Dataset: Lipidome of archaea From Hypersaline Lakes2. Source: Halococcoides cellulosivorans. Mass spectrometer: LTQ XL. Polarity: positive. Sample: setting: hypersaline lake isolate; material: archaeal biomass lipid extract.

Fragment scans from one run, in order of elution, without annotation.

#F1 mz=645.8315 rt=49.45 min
221.2423:9  273.8546:8  341.9901:12  357.2253:7  363.9893:14  385.7638:10  524.8668:28  525.5976:22  615.2134:11  627.1968:10  628.1884:8  635.2805:12  636.9083:100  637.7054:67

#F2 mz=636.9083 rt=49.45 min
133.0739:14  177.1515:18  221.1617:19  229.8190:27  251.7321:36  265.2256:17  295.8833:20  319.8954:19  342.0079:35  363.7604:21  385.9073:19  516.5410:13  525.1333:100  593.0061:27

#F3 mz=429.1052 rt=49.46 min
217.1945:3  235.1036:100  269.1513:4  336.3462:8  338.4187:6  381.3440:3  382.2767:18  384.3485:27  385.3077:8  409.1998:4  410.2503:5  411.1915:13  412.1675:13

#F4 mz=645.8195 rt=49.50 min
251.9250:5  273.7562:7  341.7422:5  363.8112:5  385.9187:7  524.9130:19  525.6310:14  593.2042:10  615.0342:6  627.3228:10  628.5872:6  635.7981:5  637.1685:100  638.2014:9

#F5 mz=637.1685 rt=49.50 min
221.1184:21  243.2486:13  265.2714:23  273.8083:17  295.8002:19  313.2017:14  319.8093:13  341.9702:32  363.8330:19  503.0066:16  524.9050:100  525.5884:32  592.9649:22  615.0164:20

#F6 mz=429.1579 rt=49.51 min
143.1446:4  235.0750:100  269.1866:5  287.3009:3  366.3636:7  382.2357:18  383.2375:4  384.3217:28  385.3563:6  409.3098:4  410.4587:4  411.2216:10  412.1481:15

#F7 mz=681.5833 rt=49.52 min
251.7527:7  273.8397:8  341.3063:8  355.9850:9  377.8817:13  399.8906:8  546.9261:26  547.7194:16  651.2917:8  662.8366:10  663.4521:100  664.4908:48  672.9678:45  673.7310:23

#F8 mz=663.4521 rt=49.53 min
551.4362:18  552.3860:6  607.4617:100  608.4665:31

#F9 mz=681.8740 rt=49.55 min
177.1910:9  221.2814:9  251.7963:9  273.8164:9  355.8268:12  377.9070:15  399.8391:10  547.1021:52  629.2414:14  651.2870:10  663.5539:90  664.5884:59  673.0695:100  673.7462:43

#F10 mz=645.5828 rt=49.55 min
251.7984:7  342.0066:10  363.8195:6  406.3918:5  407.7569:6  525.1348:37  526.0673:6  593.2413:8  627.2642:14  628.2950:7  634.8890:8  635.8322:11  637.1473:100  638.1165:8

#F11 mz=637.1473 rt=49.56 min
221.1839:17  230.0575:19  251.7271:21  313.3697:16  319.8484:12  341.9041:29  353.2076:13  357.3212:19  363.8716:31  385.8309:13  429.9164:14  525.0413:100  615.1389:23  626.8362:16

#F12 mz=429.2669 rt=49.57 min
235.0790:100  269.2745:5  366.4015:5  382.2664:18  383.3921:8  384.3180:26  385.4214:8  409.2542:4  411.3219:12  412.1474:11

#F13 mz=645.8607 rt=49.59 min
177.1371:4  251.7693:7  295.7684:6  341.9720:5  363.9676:6  525.0872:24  593.2165:7  615.2634:7  627.3263:15  628.5999:6  634.9186:5  635.7911:10  637.1608:100  638.1298:9

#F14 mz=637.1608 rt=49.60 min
177.2116:17  221.1861:30  229.8206:38  251.8287:29  273.7732:30  313.3259:15  319.8940:16  341.8844:24  357.2945:21  363.8775:25  524.8542:100  525.5297:36  593.1840:34  614.9305:23

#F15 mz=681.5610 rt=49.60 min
251.7840:12  356.1097:19  378.0122:20  385.3409:13  399.7105:12  546.9090:40  547.6685:25  629.2549:17  651.2878:14  662.8823:12  663.5534:100  664.5350:50  672.9425:89  673.6537:37

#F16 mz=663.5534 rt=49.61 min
551.3940:21  552.4439:4  607.4536:100  608.5156:37

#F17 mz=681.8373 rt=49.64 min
221.2456:9  251.8856:9  273.7686:11  355.7650:9  378.0121:12  547.1310:45  548.1677:7  629.2817:14  650.9401:8  663.5835:54  664.5924:35  672.4044:10  673.2569:100  674.2359:8

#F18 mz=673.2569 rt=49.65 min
176.9981:22  273.7792:24  295.8304:31  309.0204:17  333.7841:17  356.0202:27  378.0636:31  385.3440:22  399.9970:33  546.9588:100  547.5976:23  629.2373:19  642.0146:19  651.1254:31

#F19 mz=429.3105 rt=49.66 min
217.0929:4  235.1577:100  269.2222:4  336.3551:8  381.4243:4  382.3055:16  383.4225:7  384.3365:22  385.3927:6  409.3102:4  411.0486:20  412.1045:14  413.1268:4  420.0740:5

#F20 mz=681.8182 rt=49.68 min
251.7901:9  273.7963:10  356.1000:12  378.0976:16  399.8548:12  546.9677:34  547.5721:26  629.1959:14  650.9905:10  651.7808:9  663.6649:52  664.6354:31  672.4852:17  673.2278:100

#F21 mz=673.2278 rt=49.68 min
177.2207:24  229.7996:17  251.7910:14  273.6964:15  309.3502:14  355.8442:35  377.8957:22  385.4001:32  399.7350:15  400.3983:17  547.0008:100  547.6307:27  629.3004:22  651.5626:15

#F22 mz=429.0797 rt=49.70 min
235.0779:100  269.2755:4  336.3299:9  366.4390:5  382.2806:15  383.2888:7  384.3155:24  385.3498:5  409.3182:5  411.1485:16  412.0927:13  420.1030:3

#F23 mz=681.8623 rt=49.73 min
177.2107:12  251.8646:14  295.9084:13  355.8365:12  377.9505:18  399.9610:18  546.9141:43  547.6232:33  629.2100:14  651.3435:14  663.4326:67  664.5203:40  672.9928:100  673.6586:47

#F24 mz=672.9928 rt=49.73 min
177.0800:28  221.0674:27  243.2442:38  273.9007:38  295.7659:33  356.0132:65  377.8661:67  385.4114:29  400.0197:24  547.2510:100  629.2567:37  630.7147:23  651.1454:36  652.4091:30

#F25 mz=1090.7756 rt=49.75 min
815.8304:8  944.3208:8  980.8599:24  983.7274:14  1037.4825:100  1041.7163:10  1045.8265:11  1054.0469:18  1054.8699:14  1070.5004:9  1071.7933:27  1073.7545:14  1075.7631:20  1088.1780:26

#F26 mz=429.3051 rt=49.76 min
217.0868:3  235.0837:100  269.1581:4  336.2685:7  366.4383:5  381.3477:3  382.2893:16  383.3240:5  384.3312:17  385.3360:5  409.3385:3  410.9626:18  411.9848:15  419.9488:5

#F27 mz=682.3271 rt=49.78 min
177.1825:6  251.8215:6  273.8927:7  355.7523:6  378.0552:8  385.3885:6  547.1187:29  548.0937:6  629.1791:9  663.6083:17  664.6174:17  672.1292:8  673.2206:100  674.2357:11

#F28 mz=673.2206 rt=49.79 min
221.1801:15  229.7428:18  251.7800:15  273.9497:18  333.7227:13  341.3139:12  355.7366:29  377.8432:31  385.2607:20  399.8101:16  547.1035:100  629.1784:23  651.0151:27  651.8550:10

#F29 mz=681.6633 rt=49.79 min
221.1665:8  229.7743:9  251.8257:13  355.9469:13  385.2840:11  422.0175:10  547.1135:42  548.0222:7  629.3002:12  651.3646:11  663.5632:41  664.5760:26  672.5037:19  673.2470:100

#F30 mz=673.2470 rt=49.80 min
177.1294:22  221.2047:19  229.8208:35  251.7909:34  265.7215:26  274.0061:29  334.0085:37  355.9136:31  377.8365:30  385.0743:24  546.8582:100  629.0888:54  650.3703:25  651.0922:59

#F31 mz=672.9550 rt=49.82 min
229.8246:54  251.8015:31  265.2154:20  273.8557:20  295.8631:16  341.3257:32  353.2383:16  355.8690:47  377.9317:16  385.4282:20  421.7147:18  547.1279:100  629.1027:17  651.1230:30

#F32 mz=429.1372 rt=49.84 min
235.0973:100  269.1564:6  366.3850:5  381.3466:3  382.2663:13  383.3309:4  384.3057:18  385.3223:5  409.1621:4  411.2368:14  412.2322:14  420.0587:6

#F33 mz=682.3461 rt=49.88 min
177.0908:9  273.9036:15  356.0474:12  385.3876:10  399.9270:10  546.9146:30  547.5795:24  629.7296:9  651.2927:9  663.5671:22  664.4570:26  672.2602:29  672.9705:100  673.7010:65

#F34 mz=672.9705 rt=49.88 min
177.1710:13  221.2185:20  251.8888:22  265.2613:10  273.7680:16  295.7843:13  355.9678:19  377.8656:24  385.2924:9  531.8638:13  538.7536:9  546.9936:100  629.0355:14  651.0032:17

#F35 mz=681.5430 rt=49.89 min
177.2280:12  221.2451:14  251.8230:15  273.7943:15  355.9462:13  378.0194:17  399.7948:10  547.1135:73  629.2430:19  650.9305:11  663.5656:58  664.6365:37  671.9858:15  673.2154:100

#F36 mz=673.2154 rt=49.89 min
221.2093:31  229.8320:15  251.8182:46  265.1049:15  273.8315:22  309.2777:19  356.0002:27  377.6878:19  502.9428:15  538.3743:17  546.8566:100  547.6301:36  628.9177:33  651.2053:25

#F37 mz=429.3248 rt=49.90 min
217.1415:3  235.1382:100  236.0937:5  269.1873:4  336.4008:9  366.3888:5  382.2868:14  383.2810:5  384.2952:15  385.3104:3  409.3176:3  411.2893:18  412.2344:11  419.7369:4

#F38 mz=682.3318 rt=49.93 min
251.7977:11  273.8597:11  355.7762:10  378.0171:16  385.3111:9  400.0790:12  547.0908:53  548.0989:9  651.3496:14  663.5261:29  664.5388:31  672.3666:50  673.0186:100  673.7151:73

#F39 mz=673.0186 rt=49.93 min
177.1732:30  221.2096:41  229.7501:38  251.7272:37  273.8825:26  355.8857:65  385.4376:45  399.9301:31  471.7185:33  538.5790:47  546.7860:100  547.5117:59  628.9360:36  651.2021:48

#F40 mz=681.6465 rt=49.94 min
221.1396:12  251.7592:19  295.7460:12  355.7820:15  378.0259:22  546.8339:47  547.6480:34  629.0933:16  651.3517:16  663.4910:60  664.6042:46  672.0944:38  672.9754:100  673.6985:48

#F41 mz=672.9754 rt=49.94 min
177.1226:15  221.1621:11  251.7891:26  273.7845:13  327.3412:12  334.0280:12  353.2045:11  355.8753:24  377.8782:27  385.2197:15  538.5026:11  547.0045:100  628.9796:25  650.9631:22

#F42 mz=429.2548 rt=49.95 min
235.1383:100  269.2225:4  366.3553:6  381.4377:3  382.3721:14  383.3233:5  384.2992:17  385.3299:4  409.1867:4  411.3406:12  412.2042:15  420.0605:4  429.2519:4

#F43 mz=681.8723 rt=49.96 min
251.7843:12  273.7104:15  356.1076:15  377.7909:12  400.0461:11  546.8619:44  547.5511:32  628.9055:11  651.3525:15  663.5353:48  664.4467:30  672.2229:44  673.0508:100  673.7578:41

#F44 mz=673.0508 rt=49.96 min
177.1516:16  221.0597:18  309.3112:11  333.6974:9  339.8219:11  341.3699:13  355.8709:32  378.0106:22  398.8227:26  421.9560:11  546.8728:100  547.5982:25  628.8394:13  650.2153:14

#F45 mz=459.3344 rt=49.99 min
175.0745:17  221.2361:69  239.1773:11  265.2117:75  283.2577:16  309.3237:55  327.3109:18  353.3189:45  371.2801:100  372.3558:14  415.3359:85  416.3930:13  423.2877:16  441.2917:44

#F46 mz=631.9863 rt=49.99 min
235.1094:8  249.0597:19  273.8109:8  327.7549:8  350.0443:10  371.6836:6  406.3575:35  524.8468:16  525.6404:18  579.2598:10  613.8531:6  622.5002:7  623.1041:100  623.7320:39

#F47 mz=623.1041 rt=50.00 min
177.2117:13  199.2466:12  221.1567:14  243.2130:15  251.7403:18  295.8995:14  327.7008:30  329.3354:15  349.7204:14  371.6711:29  516.3638:17  525.0915:100  600.9924:16  613.7528:15

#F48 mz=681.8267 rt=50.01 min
177.2175:11  221.2821:11  251.8096:14  273.7983:15  355.9464:15  377.9498:15  399.8460:12  547.1331:70  629.2671:15  663.4982:48  664.5383:28  672.4266:88  673.2938:100  674.2145:9

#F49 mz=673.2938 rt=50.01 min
221.1857:15  229.7711:8  265.3017:9  273.8639:9  295.7387:10  334.0925:8  339.3739:9  355.0884:11  355.9282:14  378.0484:28  538.2014:11  547.0946:100  628.4202:13  629.3122:12

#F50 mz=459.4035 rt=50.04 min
133.1059:100  177.1104:78  221.2177:40  239.1819:8  265.2342:32  283.2887:10  309.2740:24  327.2891:14  353.2697:26  371.2866:53  372.3597:9  415.3944:47  416.3866:8  441.3200:20

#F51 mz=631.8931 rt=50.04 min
235.1975:7  249.2142:13  273.7862:6  327.9423:6  349.7224:5  371.9458:10  406.3936:29  524.8333:21  525.6336:14  579.0970:8  601.2364:8  614.5594:7  623.0974:100  624.1191:10

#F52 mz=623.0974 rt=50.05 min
207.9057:18  229.7817:18  251.8255:39  265.3013:26  273.8659:19  309.3002:20  327.7559:61  349.7314:32  502.9496:18  516.3111:30  524.9491:100  525.6734:34  579.1216:31  601.0555:30

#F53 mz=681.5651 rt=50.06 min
251.7547:16  273.8499:19  295.8082:18  355.9948:20  377.9679:13  385.3171:14  546.8981:50  547.6247:38  629.2191:22  651.2127:24  663.4643:72  664.4862:33  672.3983:98  673.3364:100

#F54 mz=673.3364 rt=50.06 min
221.1916:29  251.9049:15  354.8192:10  355.8281:16  377.9353:19  385.4387:13  399.3397:17  443.3487:9  524.9818:9  538.4844:22  547.0613:100  649.8296:10  651.0775:16  652.4205:11

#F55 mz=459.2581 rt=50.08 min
133.1508:100  177.1938:66  221.1578:33  239.1721:9  265.2238:34  309.2389:21  327.2500:11  353.2385:24  371.3452:49  372.2758:10  397.3462:8  415.3551:41  416.3545:9  441.2730:18

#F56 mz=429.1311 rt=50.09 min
235.1549:100  269.2568:5  336.3659:7  366.2036:5  382.3844:15  384.4159:10  409.1408:5  410.3175:3  411.3203:14  412.1275:13

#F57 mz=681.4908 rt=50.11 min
177.1855:10  265.2284:10  273.8836:13  356.0623:12  377.7968:11  399.9874:12  538.2226:11  547.1566:71  629.2817:14  651.1982:16  663.5364:55  664.4445:26  672.3094:100  673.1961:74

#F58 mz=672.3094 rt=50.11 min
177.1830:25  221.0763:19  251.7649:35  265.1254:18  273.7390:14  295.9881:22  376.9069:18  377.8448:21  421.0103:16  546.8635:100  547.6580:40  628.6331:38  650.1672:15  651.1379:21

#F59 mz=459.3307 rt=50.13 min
133.0728:100  177.0890:84  221.0896:33  265.2423:42  283.2335:9  309.2013:25  327.3297:10  353.1642:29  371.2657:57  397.1925:9  415.3520:47  416.2946:10  423.2757:9  441.2422:19

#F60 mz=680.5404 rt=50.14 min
177.1815:19  221.1472:21  251.7254:22  273.8998:23  355.7522:18  377.8824:16  546.8624:100  547.6069:49  628.9916:18  650.9825:29  663.4835:99  664.3824:16  672.2336:82  673.0086:23

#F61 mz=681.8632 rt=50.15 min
221.2392:10  229.7971:10  251.8073:10  317.6628:8  378.0709:10  385.3535:8  547.1666:49  629.2603:10  651.2885:10  663.5983:42  664.6168:29  672.2083:100  673.1624:78  674.2017:11

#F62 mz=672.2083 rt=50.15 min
177.2183:21  199.1848:14  229.7893:10  251.7191:18  273.7972:13  295.9225:14  377.8175:11  398.9579:14  421.3271:10  493.6806:10  502.8326:12  538.4853:21  547.1131:100  628.0947:19

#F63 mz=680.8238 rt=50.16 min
177.1125:12  221.2082:16  229.7828:13  265.1618:11  273.7636:18  355.9687:13  385.3306:10  547.1513:100  629.0947:10  650.8696:14  663.5424:73  664.4710:20  672.2625:85  673.1492:32

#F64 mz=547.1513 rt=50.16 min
133.1584:16  177.2116:31  243.1881:20  251.7237:47  273.9283:34  295.8865:44  494.0313:17  494.8023:18  503.0547:45  516.4651:19  525.2609:41  529.1942:19  538.3693:100  539.1130:75

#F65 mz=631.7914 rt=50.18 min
221.2036:6  235.1059:7  249.2079:10  273.8760:7  327.6996:7  349.8896:8  406.3311:21  525.0780:39  525.9957:8  578.9292:8  601.2902:6  614.4146:11  622.9677:100  623.7020:53

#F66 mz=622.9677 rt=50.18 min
177.1884:14  221.2158:16  273.9332:25  305.8098:23  309.3003:13  327.7725:47  349.7771:36  371.7336:23  393.6723:15  516.5757:15  525.1185:100  579.2564:17  600.8702:15  609.6297:10

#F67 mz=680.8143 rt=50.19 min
177.1244:11  221.1727:12  251.8028:14  355.7232:11  399.6945:10  547.0990:84  628.1794:12  629.1683:11  650.8245:12  651.5899:9  663.4470:61  664.6042:14  672.2115:100  673.1440:22

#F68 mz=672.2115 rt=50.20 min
177.0574:16  207.8127:17  251.8438:19  295.7849:16  317.7034:20  355.0920:15  376.8771:37  398.7048:14  420.9579:23  546.8849:100  547.6470:29  619.3369:15  650.2667:16  663.1077:20

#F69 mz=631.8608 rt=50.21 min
221.2125:7  249.1375:9  295.8468:5  328.0049:7  329.2769:6  350.0114:7  371.9726:7  406.5008:17  524.9034:17  525.6398:16  579.2832:7  614.5077:5  623.1837:100  624.0532:9

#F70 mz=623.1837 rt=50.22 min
229.8168:18  273.8602:28  285.3339:16  296.0280:15  305.8357:21  327.7617:28  349.9607:41  371.7492:19  393.8639:24  524.8873:100  525.5612:33  579.0789:28  600.9304:17  612.7941:18

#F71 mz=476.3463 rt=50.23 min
235.0818:8  249.1911:8  263.1740:10  459.3344:100  460.3690:20

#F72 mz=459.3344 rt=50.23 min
133.1151:100  177.2258:74  221.2242:37  239.2137:9  265.2964:37  283.2794:9  309.3522:25  353.3189:23  371.3546:45  372.3130:10  415.3853:44  416.3499:8  423.1470:15  441.3880:29

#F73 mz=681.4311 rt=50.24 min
177.1251:5  229.7694:7  273.8547:10  339.3751:6  378.0204:6  400.0186:5  547.1840:40  548.1800:6  628.2353:6  650.4041:7  663.4842:31  664.4704:14  672.1929:100  673.1714:35

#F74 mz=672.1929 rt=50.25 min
177.1908:10  221.1393:21  273.7811:14  282.2268:10  295.7099:12  354.7264:13  376.9999:14  398.6831:14  420.7188:11  449.7601:10  547.1115:100  628.1438:21  629.2260:11  650.1307:23

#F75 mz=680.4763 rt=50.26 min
177.1510:18  221.1330:20  251.8223:15  295.7927:22  339.2687:12  376.9615:16  398.6883:11  547.1044:100  606.2872:11  628.7226:17  650.1989:34  663.4496:86  671.9818:74  672.7896:49

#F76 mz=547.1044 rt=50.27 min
177.1941:42  207.8415:43  221.2044:36  229.8398:69  265.2454:37  273.8094:41  296.0543:53  300.2535:19  317.9690:26  405.7071:34  502.8490:72  525.1624:31  538.4095:100  539.1390:59

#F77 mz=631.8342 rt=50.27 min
249.2932:9  251.7972:4  295.8033:6  327.8491:5  329.2274:5  350.0633:7  371.9400:6  406.4206:19  525.2139:31  579.7695:6  601.2382:5  614.3101:4  623.1148:100  624.1381:10

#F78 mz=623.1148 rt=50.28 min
199.0644:15  221.2150:23  243.1786:7  265.1633:12  273.7311:7  295.6856:13  305.9116:17  309.3263:10  329.0554:20  349.9287:20  438.0715:7  524.9781:100  579.1027:10  601.0784:14

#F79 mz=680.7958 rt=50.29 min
177.1665:12  221.1463:19  251.8425:19  273.8293:21  376.9828:19  399.0094:16  547.1187:92  548.1243:14  628.8278:18  651.2502:12  663.4293:65  664.4319:19  671.9800:100  672.7241:59

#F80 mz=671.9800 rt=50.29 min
221.1702:22  229.8591:9  243.3033:10  251.9103:28  273.6946:9  295.7294:15  309.2938:28  376.7455:37  546.8945:100  547.5676:32  606.0740:8  628.0872:46  650.0713:16  652.4205:11

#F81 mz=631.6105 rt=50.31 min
249.1880:8  251.8058:8  295.8882:7  327.7839:7  349.9781:9  371.9141:13  393.9578:7  406.4157:19  525.1608:32  526.0084:10  601.2263:11  614.2122:11  622.9728:100  623.8693:31

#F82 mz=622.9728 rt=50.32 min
251.7776:24  265.2483:15  305.8507:18  309.2180:20  317.8452:17  327.7476:40  349.8391:34  371.7412:18  516.5458:16  524.8931:100  526.0905:26  579.0121:40  601.0080:18  611.6730:19

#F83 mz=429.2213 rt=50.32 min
235.1218:100  236.1526:3  269.2234:5  336.2886:11  366.4085:5  382.3814:19  383.4681:7  384.3646:7  409.2823:4  410.2728:4  411.2136:11  412.2306:17

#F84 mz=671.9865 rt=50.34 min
221.2386:22  251.8079:20  295.9399:21  309.2706:16  339.4169:10  398.9844:22  442.8686:10  506.5303:10  547.1154:100  547.9843:12  550.6862:17  628.2429:27  649.9687:19  652.5418:14

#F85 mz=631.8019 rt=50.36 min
235.2465:5  249.1943:9  295.8110:5  328.0240:6  349.9940:6  371.9867:7  406.4674:20  524.8840:15  525.5751:16  579.1482:6  613.5119:5  614.7643:5  623.1679:100  624.2629:8

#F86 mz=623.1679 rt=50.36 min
229.8173:20  251.7510:17  273.8164:32  285.3502:14  305.8152:14  327.7416:23  349.8749:34  371.7806:16  516.4216:31  525.0313:100  569.8116:15  579.1180:23  601.3953:16  612.1964:18

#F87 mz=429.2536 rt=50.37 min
217.2112:3  235.1624:100  269.2061:4  336.2509:6  366.3453:4  382.2989:14  383.3751:4  384.3346:7  409.0507:4  411.3132:11  412.1714:11

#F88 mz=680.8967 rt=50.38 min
177.1465:8  221.0971:10  251.8423:11  339.4050:9  354.9544:9  398.9881:10  546.8680:35  547.6821:26  628.2245:13  650.3523:11  663.3633:33  664.3758:9  672.2277:100  673.1558:15

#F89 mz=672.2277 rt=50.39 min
221.2262:16  229.7369:28  243.1430:17  273.8353:13  339.2587:12  354.8101:13  377.0073:26  383.1997:10  398.8377:10  525.0721:14  538.2520:14  547.0938:100  628.1727:17  649.9111:10

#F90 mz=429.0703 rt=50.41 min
235.1390:100  269.2603:4  366.4334:7  381.3329:3  382.3332:18  383.3408:6  384.3372:8  409.2849:6  411.4660:15  412.2967:12

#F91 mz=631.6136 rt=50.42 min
229.7605:5  235.0995:5  249.2274:7  251.7407:6  273.8552:6  327.7518:6  349.7922:6  393.9459:5  406.3525:20  525.1234:27  579.1264:5  601.2387:7  614.3193:6  623.2008:100
